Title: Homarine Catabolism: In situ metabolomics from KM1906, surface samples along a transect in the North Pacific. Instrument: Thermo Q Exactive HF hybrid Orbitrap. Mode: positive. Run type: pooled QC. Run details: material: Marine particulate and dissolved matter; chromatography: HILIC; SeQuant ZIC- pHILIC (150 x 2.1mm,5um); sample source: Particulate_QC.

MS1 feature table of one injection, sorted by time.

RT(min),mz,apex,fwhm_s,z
1.54,386.290,3.4e4,9,-
1.54,263.164,3.2e4,7,-
1.54,310.238,3.2e4,6,-
1.54,227.320,3.0e4,14,-
1.54,359.222,3.0e4,12,-
1.56,295.190,1.3e5,8,-
1.56,460.270,1.2e5,12,1
1.56,255.159,9.9e4,7,-
1.56,326.232,7.6e4,12,-
1.56,333.206,6.9e4,16,-
1.56,410.254,6.6e4,15,-
1.56,267.196,6.0e4,10,-
1.56,269.211,5.8e4,11,-
1.56,340.212,5.0e4,11,-
1.56,313.201,4.5e4,8,-
1.56,251.201,3.8e4,15,-
1.56,133.101,3.3e4,30,-
1.57,396.275,2.1e5,10,1
1.57,98.985,1.8e5,7,-
1.57,300.217,1.6e5,8,-
1.57,368.243,1.4e5,12,1
1.57,432.238,1.3e5,13,1
1.57,424.306,1.3e5,10,1
1.57,291.195,1.1e5,17,-
1.57,400.306,8.7e4,11,-
1.57,304.176,8.6e4,11,-
1.57,438.285,8.1e4,12,-
1.57,211.109,7.6e4,7,-
1.57,330.264,7.1e4,11,-
1.57,404.207,5.4e4,11,-
1.57,305.175,5.3e4,15,-
1.57,249.185,5.0e4,12,-
1.57,140.011,4.9e4,7,-
1.57,335.222,4.4e4,15,-
1.57,355.268,3.9e4,8,-
1.57,436.270,3.8e4,13,-
1.57,346.259,3.6e4,23,-
1.57,195.138,3.4e4,33,-
1.57,219.138,3.3e4,10,-
1.57,135.081,3.3e4,12,-
1.57,215.164,3.1e4,10,-
1.57,269.175,3.0e4,12,-
1.57,335.183,3.0e4,7,-
1.59,344.255,8.6e4,8,-
1.59,412.269,8.3e4,19,-
1.59,268.155,5.4e4,9,-
1.59,190.050,5.1e4,14,-
1.59,454.280,4.0e4,19,-
1.59,332.207,3.9e4,35,-
1.59,348.202,3.6e4,10,-
1.59,401.230,3.3e4,6,-
1.59,373.200,3.3e4,9,-
1.59,145.101,3.0e4,11,-
1.59,473.265,2.9e4,7,-
1.62,316.212,1.2e5,13,-
1.62,376.306,6.9e4,11,-
1.62,375.215,6.8e4,12,-
1.62,332.280,5.8e4,11,-
1.62,331.190,5.4e4,17,-
1.62,387.180,5.0e4,16,-
1.62,151.112,4.3e4,27,-
1.62,360.238,3.2e4,20,-
1.62,369.275,3.2e4,8,-
1.62,415.291,2.9e4,10,-
1.63,318.112,7.4e4,10,-
1.63,313.155,6.6e4,9,-
1.63,384.238,6.2e4,22,-
1.63,426.249,4.3e4,20,-
1.63,297.181,4.1e4,6,-
1.63,331.248,3.1e4,7,-
1.65,398.290,1.5e5,13,1
1.65,267.159,8.1e4,11,-
1.65,349.200,5.1e4,18,-
1.66,158.154,2.2e5,20,-
1.66,372.275,1.6e5,20,1
1.66,309.206,1.4e5,14,-
1.66,327.217,1.2e5,11,-
1.66,163.075,1.1e5,358,-
1.66,249.149,1.1e5,8,-
1.66,239.128,5.5e4,18,-
1.66,307.191,5.5e4,19,-
1.66,285.170,4.0e4,9,-
1.66,191.164,3.4e4,39,-
1.66,131.086,3.3e4,24,-
1.68,107.071,1.5e5,4,-
1.68,330.239,6.4e4,11,-
1.68,347.184,4.4e4,16,-
1.68,261.128,3.9e4,8,-
1.68,193.122,3.0e4,28,-
1.70,113.060,1.2e5,9,-
1.70,207.159,5.6e4,8,-
1.70,236.149,5.0e4,7,-
1.70,428.264,4.9e4,22,-
1.70,105.034,3.9e4,29,-
1.70,304.248,3.6e4,26,-
1.70,219.123,3.5e4,6,-
1.70,267.168,3.3e4,7,-
1.70,413.274,3.3e4,8,-
1.71,217.107,8.2e4,17,-
1.71,169.122,7.8e4,11,-
1.71,274.201,6.3e4,13,-
1.71,346.222,5.8e4,15,-
1.71,276.181,5.6e4,13,-
1.71,322.186,5.6e4,10,-
1.71,350.208,4.8e4,9,-
1.71,400.233,3.4e4,13,-
1.71,401.276,3.1e4,10,-
1.71,358.222,3.1e4,27,-
1.71,103.051,3.0e4,5,-
1.73,89.060,1.6e5,8,-
1.73,149.060,1.1e5,12,-
1.73,208.191,9.6e4,7,-
1.73,221.170,7.4e4,17,-
1.73,608.386,7.0e4,11,-
1.73,304.212,4.8e4,29,-
1.73,211.097,4.5e4,18,-
1.73,229.144,3.9e4,18,-
1.73,318.191,3.7e4,24,-
1.73,115.076,3.7e4,30,-
1.73,121.101,3.5e4,44,-
1.73,149.096,3.4e4,37,-
1.73,83.086,3.3e4,7,-
1.73,127.112,3.1e4,10,-
1.74,251.185,8.9e4,9,-
1.74,123.117,4.3e4,24,-
1.74,101.060,4.0e4,39,-
1.74,101.097,4.0e4,7,-
1.74,130.123,3.2e4,6,-
1.74,135.081,3.0e4,9,-
1.76,197.117,5.8e4,13,-
1.76,283.165,4.9e4,12,-
1.76,386.254,4.6e4,33,-
1.76,356.207,3.8e4,21,-
1.76,214.180,3.2e4,8,-
1.78,564.359,2.2e5,11,1
1.78,316.223,1.2e5,11,-
1.78,220.133,8.8e4,23,-
1.78,297.127,7.2e4,9,-
1.78,387.260,6.2e4,11,-
1.78,342.239,5.6e4,13,-
1.78,172.153,4.9e4,19,-
1.78,211.133,4.4e4,19,-
1.78,306.191,3.5e4,27,-
1.78,374.290,3.4e4,20,-
1.79,149.117,9.1e4,11,-
1.79,260.186,6.6e4,11,-
1.79,209.154,5.8e4,24,-
1.79,264.160,5.6e4,21,-
1.79,266.158,4.9e4,9,-
1.79,177.127,4.6e4,15,-
1.79,179.064,3.9e4,15,-
1.79,216.095,3.7e4,68,-
1.79,308.170,3.7e4,10,-
1.79,163.148,3.2e4,9,-
1.79,394.234,3.2e4,9,-
1.81,73.065,1.2e5,14,-
1.81,342.228,7.2e4,20,-
1.81,95.050,6.5e4,63,-
1.81,177.112,5.8e4,6,-
1.81,180.175,4.9e4,12,-
1.81,227.164,4.8e4,12,-
1.81,417.271,4.6e4,10,-
1.81,208.170,3.7e4,45,-
1.81,191.107,3.7e4,14,-
1.81,288.181,3.5e4,30,-
1.81,364.233,3.4e4,15,-
1.81,390.285,3.3e4,18,-
1.81,179.107,3.3e4,22,-
1.81,328.212,3.2e4,14,-
1.81,166.046,3.1e4,18,-
1.82,172.133,2.4e5,16,-
1.82,109.102,1.2e5,17,-
1.82,111.081,4.1e4,51,-
1.82,292.212,3.3e4,11,-
1.82,114.559,3.0e4,26,-
1.84,194.154,7.7e4,11,-
1.84,415.254,3.6e4,12,-
1.84,352.166,3.4e4,7,-
1.84,343.154,3.4e4,54,-
1.84,414.285,3.3e4,21,-
1.84,380.218,3.0e4,12,-
1.85,156.138,1.6e5,420,-
1.85,210.170,6.2e4,7,-
1.85,217.191,5.6e4,16,-
1.85,399.261,3.6e4,14,-
1.85,458.298,3.5e4,13,-
1.85,357.968,3.2e4,4,-
1.87,193.144,1.7e5,7,-
1.87,336.192,6.8e4,14,-
1.87,171.138,4.4e4,49,-
1.87,416.286,3.6e4,9,-
1.87,141.091,3.4e4,40,-
1.87,253.153,3.2e4,8,-
1.87,213.149,3.2e4,20,-
1.87,186.149,3.2e4,24,-
1.87,234.134,3.0e4,17,-
1.87,303.211,2.9e4,15,-
1.89,241.118,2.3e5,9,-
1.89,302.196,1.9e5,9,1
1.89,371.228,1.1e5,9,-
